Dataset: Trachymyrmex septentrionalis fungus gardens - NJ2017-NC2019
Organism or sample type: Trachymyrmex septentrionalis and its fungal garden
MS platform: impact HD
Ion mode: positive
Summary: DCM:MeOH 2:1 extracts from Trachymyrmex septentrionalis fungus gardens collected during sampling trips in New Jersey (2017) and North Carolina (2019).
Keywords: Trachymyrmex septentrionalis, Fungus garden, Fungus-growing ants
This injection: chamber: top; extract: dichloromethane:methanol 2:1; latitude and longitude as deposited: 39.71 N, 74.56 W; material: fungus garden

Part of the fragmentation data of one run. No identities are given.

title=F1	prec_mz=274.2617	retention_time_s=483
Ion m/z            Relative intensity
=====================================
106.0591           8
148.0673           7
212.2218           10
230.1245           6
230.2315           9
254.2305           19
256.2480           14
274.2601           100
$$$$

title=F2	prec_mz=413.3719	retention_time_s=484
Ion m/z            Relative intensity
=====================================
95.0560            7
97.0357            56
109.0373           100
110.0403           7
123.0546           16
149.1094           6
159.0941           6
395.3609           11
410.4292           6
413.3708           45
$$$$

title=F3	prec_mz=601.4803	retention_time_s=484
Ion m/z            Relative intensity
=====================================
109.0743           5
282.2660           4
317.1984           58
318.2005           11
319.2114           11
501.3964           4
598.4885           5
599.4589           10
599.5280           11
601.4795           100
$$$$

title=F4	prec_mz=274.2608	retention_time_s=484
Ion m/z            Relative intensity
=====================================
70.0302            5
88.0441            6
106.0580           9
254.2288           5
256.2489           21
257.2509           4
274.2614           100
$$$$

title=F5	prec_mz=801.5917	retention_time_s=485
Ion m/z            Relative intensity
=====================================
155.0841           12
319.2146           12
503.3697           10
505.3494           10
507.3711           8
613.4929           12
615.4957           7
798.5921           13
799.6095           46
801.5934           100
$$$$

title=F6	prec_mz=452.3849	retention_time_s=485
Ion m/z            Relative intensity
=====================================
95.0568            8
149.1104           13
150.1089           9
413.3738           15
434.3715           14
449.3777           8
449.4530           7
450.4056           21
450.4572           8
452.3855           100
$$$$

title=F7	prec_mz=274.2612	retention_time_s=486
Ion m/z            Relative intensity
=====================================
88.0453            12
102.0636           5
106.0579           10
212.2200           4
254.2350           10
256.2485           13
257.2498           4
274.2614           100
$$$$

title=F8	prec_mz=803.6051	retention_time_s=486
Ion m/z            Relative intensity
=====================================
227.1109           15
277.2019           11
489.3509           16
491.3676           15
507.3763           14
671.4543           13
673.4609           18
800.6135           23
801.5923           100
803.6071           66
$$$$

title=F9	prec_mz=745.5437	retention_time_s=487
Ion m/z            Relative intensity
=====================================
319.2215           9
321.2248           7
335.2106           22
336.2114           13
433.3026           70
434.3051           24
725.5449           7
742.5748           13
743.5820           32
745.5424           100
$$$$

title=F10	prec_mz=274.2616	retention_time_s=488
Ion m/z            Relative intensity
=====================================
70.0313            8
88.0467            7
100.0445           6
106.0573           9
212.2236           17
230.2342           5
254.2334           13
256.2487           22
274.2619           100
$$$$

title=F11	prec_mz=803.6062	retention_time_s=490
Ion m/z            Relative intensity
=====================================
109.0738           17
491.3655           15
505.3501           15
507.3657           15
673.4640           55
674.4655           19
785.5914           14
800.6056           41
801.6170           62
803.6052           100
$$$$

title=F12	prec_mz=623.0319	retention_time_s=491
Ion m/z            Relative intensity
=====================================
331.9452           9
393.9653           19
413.9692           11
455.9833           17
475.9875           18
477.9838           33
540.0040           91
541.0036           10
558.0160           27
623.0315           100
$$$$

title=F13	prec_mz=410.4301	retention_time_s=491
Ion m/z            Relative intensity
=====================================
97.0355            5
109.0373           10
109.0729           3
121.0754           3
157.0784           4
159.0936           3
175.0902           8
368.3802           6
369.3898           3
410.4296           100
$$$$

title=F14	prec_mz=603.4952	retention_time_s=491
Ion m/z            Relative intensity
=====================================
123.0157           4
317.1941           4
318.1988           4
319.2151           26
320.2133           7
600.4867           7
600.5381           7
601.4856           16
601.5128           18
603.4956           100
$$$$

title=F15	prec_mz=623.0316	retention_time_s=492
Ion m/z            Relative intensity
=====================================
331.9456           14
393.9658           21
413.9695           11
415.9662           14
455.9841           16
475.9895           15
477.9840           28
540.0038           91
558.0132           30
623.0316           100
$$$$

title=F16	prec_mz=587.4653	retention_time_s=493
Ion m/z            Relative intensity
=====================================
109.0770           5
331.2140           72
332.2190           16
333.2251           6
558.0089           6
584.5140           15
585.3926           4
585.4445           16
585.5248           20
587.4659           100
$$$$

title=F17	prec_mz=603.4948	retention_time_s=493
Ion m/z            Relative intensity
=====================================
149.0723           3
317.1975           5
319.2131           31
320.2185           8
543.4464           3
600.4797           5
600.5402           9
601.4811           14
601.5172           18
603.4970           100
$$$$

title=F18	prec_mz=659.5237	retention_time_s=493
Ion m/z            Relative intensity
=====================================
263.2240           3
319.2171           6
383.2377           6
435.3357           3
491.3720           15
656.4908           3
656.5604           4
657.4056           14
657.5652           6
659.5244           100
$$$$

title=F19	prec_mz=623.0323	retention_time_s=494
Ion m/z            Relative intensity
=====================================
331.9431           10
393.9636           16
413.9727           10
415.9648           11
455.9822           16
475.9896           23
477.9859           34
540.0035           90
558.0170           28
623.0311           100
$$$$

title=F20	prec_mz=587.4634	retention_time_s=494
Ion m/z            Relative intensity
=====================================
311.2777           3
331.2143           54
332.2150           21
333.2273           5
558.0092           7
584.4667           3
584.5076           6
585.4486           13
585.5133           12
587.4644           100
$$$$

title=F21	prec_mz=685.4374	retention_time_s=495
Ion m/z            Relative intensity
=====================================
683.4233           1
685.4376           100
$$$$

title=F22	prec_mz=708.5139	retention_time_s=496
Ion m/z            Relative intensity
=====================================
439.1990           13
495.2629           86
496.2664           25
551.3266           100
552.3304           34
607.3906           94
608.3932           45
663.4540           70
664.4598           35
665.4620           10
$$$$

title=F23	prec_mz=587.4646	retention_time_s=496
Ion m/z            Relative intensity
=====================================
209.0967           5
331.2152           54
332.2184           13
333.2299           11
558.0151           5
568.5089           4
584.5520           6
585.4526           7
585.5119           9
587.4622           100
$$$$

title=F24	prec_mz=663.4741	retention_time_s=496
Ion m/z            Relative intensity
=====================================
439.1978           33
491.3685           15
495.2630           100
496.2665           33
551.3263           70
552.3302           27
607.3910           35
608.3948           20
661.5377           18
663.4642           15
$$$$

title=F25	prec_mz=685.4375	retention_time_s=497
Ion m/z            Relative intensity
=====================================
685.4370           100
$$$$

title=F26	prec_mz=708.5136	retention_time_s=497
Ion m/z            Relative intensity
=====================================
439.1989           16
495.2632           85
496.2656           30
551.3268           100
552.3306           42
553.3337           8
607.3906           95
608.3948           44
663.4539           77
664.4590           39
$$$$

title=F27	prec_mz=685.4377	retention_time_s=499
Ion m/z            Relative intensity
=====================================
685.4374           100
$$$$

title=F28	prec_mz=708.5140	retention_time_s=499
Ion m/z            Relative intensity
=====================================
439.1987           14
495.2632           82
496.2663           29
551.3272           100
552.3299           37
607.3913           87
608.3940           39
609.3955           9
663.4550           64
664.4573           35
$$$$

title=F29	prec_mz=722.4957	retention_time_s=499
Ion m/z            Relative intensity
=====================================
495.2633           23
496.2671           7
551.3272           23
552.3309           9
607.3898           19
608.3942           9
663.4548           12
664.4565           6
685.4370           100
686.4398           31
$$$$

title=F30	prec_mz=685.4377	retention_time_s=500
Ion m/z            Relative intensity
=====================================
685.4374           100
$$$$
